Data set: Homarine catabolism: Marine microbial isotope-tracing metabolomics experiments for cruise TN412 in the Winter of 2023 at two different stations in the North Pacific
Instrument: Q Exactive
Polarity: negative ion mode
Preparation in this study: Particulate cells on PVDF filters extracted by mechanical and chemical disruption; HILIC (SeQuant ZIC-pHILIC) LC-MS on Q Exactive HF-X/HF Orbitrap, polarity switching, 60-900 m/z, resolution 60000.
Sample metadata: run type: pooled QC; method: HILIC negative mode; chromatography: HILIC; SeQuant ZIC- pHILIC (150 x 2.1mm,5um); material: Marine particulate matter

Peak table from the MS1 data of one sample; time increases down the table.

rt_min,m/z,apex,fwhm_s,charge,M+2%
16.87,76.987,4.4e5,6,-,-
16.87,135.038,6.0e4,27,-,-
16.87,102.055,5.7e4,135,-,-
16.87,139.062,5.1e4,12,-,-
16.87,212.018,4.8e4,40,-,-
16.87,168.041,4.8e4,28,-,-
16.89,219.088,5.4e4,24,-,-
16.89,218.068,4.6e4,9,-,-
16.91,61.017,3.1e5,7,-,-
16.91,152.046,1.6e5,28,-,-
16.91,117.020,1.2e5,14,-,-
16.91,148.062,6.3e4,13,-,-
16.92,213.089,7.0e4,8,-,-
16.92,185.046,4.5e4,21,-,-
16.94,214.081,1.6e5,74,-,-
16.95,61.036,7.0e4,29,-,-
16.97,196.062,7.2e4,30,-,-
16.97,131.044,5.3e4,43,-,-
16.97,237.089,5.3e4,13,-,-
16.97,298.896,5.2e4,13,-,-
16.97,242.105,4.8e4,24,-,-
16.98,205.073,9.4e4,7,-,-
16.98,126.030,8.5e4,32,-,-
16.98,128.034,5.3e4,16,-,-
16.98,230.068,4.9e4,17,-,-
17.00,174.941,5.2e4,18,-,-
17.00,182.056,4.6e4,32,-,-
17.01,253.903,5.9e4,13,-,-
17.01,207.088,5.4e4,25,-,-
17.01,134.054,4.4e4,20,-,-
17.03,217.073,5.7e4,36,-,-
17.03,168.077,5.0e4,13,-,-
17.05,244.904,6.2e4,13,-,-
17.05,237.124,4.4e4,16,-,-
17.06,100.003,8.8e4,9,-,-
17.06,121.059,6.4e4,27,-,-
17.06,201.089,5.8e4,7,-,-
17.06,96.019,4.7e4,33,-,-
17.08,155.045,5.5e4,12,-,-
17.08,176.065,4.5e4,22,-,-
17.09,100.985,3.0e5,145,-,-
17.09,122.967,1.7e5,5,-,-
17.09,98.955,5.8e4,15,-,-
17.11,211.912,5.2e4,18,-,-
17.12,61.017,2.4e5,10,-,-
17.12,286.889,5.9e4,41,-,-
17.14,116.034,7.1e4,15,-,-
17.14,256.891,6.3e4,43,-,-
17.14,236.915,4.8e4,20,-,-
17.14,117.091,4.7e4,62,-,-
17.15,176.046,8.8e4,16,-,-
17.15,72.992,7.7e4,18,-,-
17.15,240.089,5.4e4,74,-,-
17.17,61.017,4.0e5,21,-,-
17.19,107.060,4.7e4,11,-,-
17.19,166.957,4.6e4,17,-,-
17.20,61.001,2.6e5,8,-,-
17.23,132.983,2.2e5,106,-,-
17.23,115.050,6.4e4,8,-,-
17.25,117.928,1.3e5,59,-,-
17.28,175.062,4.9e5,17,-,-
17.28,147.067,4.9e5,16,1,-
17.28,108.019,4.7e5,32,-,-
17.28,162.067,4.6e5,39,-,-
17.28,86.024,4.5e5,44,-,-
17.28,97.040,4.3e5,16,-,-
17.28,138.066,4.0e5,17,-,-
17.28,186.078,3.8e5,23,-,-
17.28,125.035,3.5e5,25,-,-
17.28,189.078,3.4e5,31,-,-
17.28,76.987,3.3e5,20,-,-
17.28,67.029,3.3e5,20,-,-
17.28,111.019,3.2e5,20,-,-
17.28,187.062,3.2e5,16,-,-
17.28,177.078,3.2e5,16,1,-
17.28,160.051,3.0e5,30,-,-
17.28,161.046,3.0e5,20,-,-
17.28,69.008,2.9e5,24,-,-
17.28,137.035,2.8e5,24,-,-
17.28,172.062,2.5e5,16,-,-
17.28,173.083,2.5e5,17,-,-
17.28,99.019,2.5e5,35,-,-
17.28,134.071,2.5e5,8,-,-
17.28,152.046,2.4e5,16,-,-
17.28,173.046,2.4e5,16,-,-
17.28,164.046,2.3e5,8,-,-
17.28,146.035,2.1e5,31,-,-
17.28,113.035,2.0e5,37,-,-
17.28,140.046,2.0e5,25,-,-
17.28,190.073,1.9e5,16,-,-
17.28,184.062,1.9e5,8,-,-
17.28,166.062,1.9e5,23,-,-
17.28,138.030,1.8e5,8,-,-
17.28,139.050,1.7e5,17,-,-
17.28,96.008,1.7e5,27,-,-
17.28,174.078,1.7e5,8,-,-
17.28,151.062,1.7e5,8,-,-
17.28,150.030,1.7e5,25,-,-
17.28,104.024,1.7e5,17,-,-
17.28,164.082,1.6e5,15,-,-
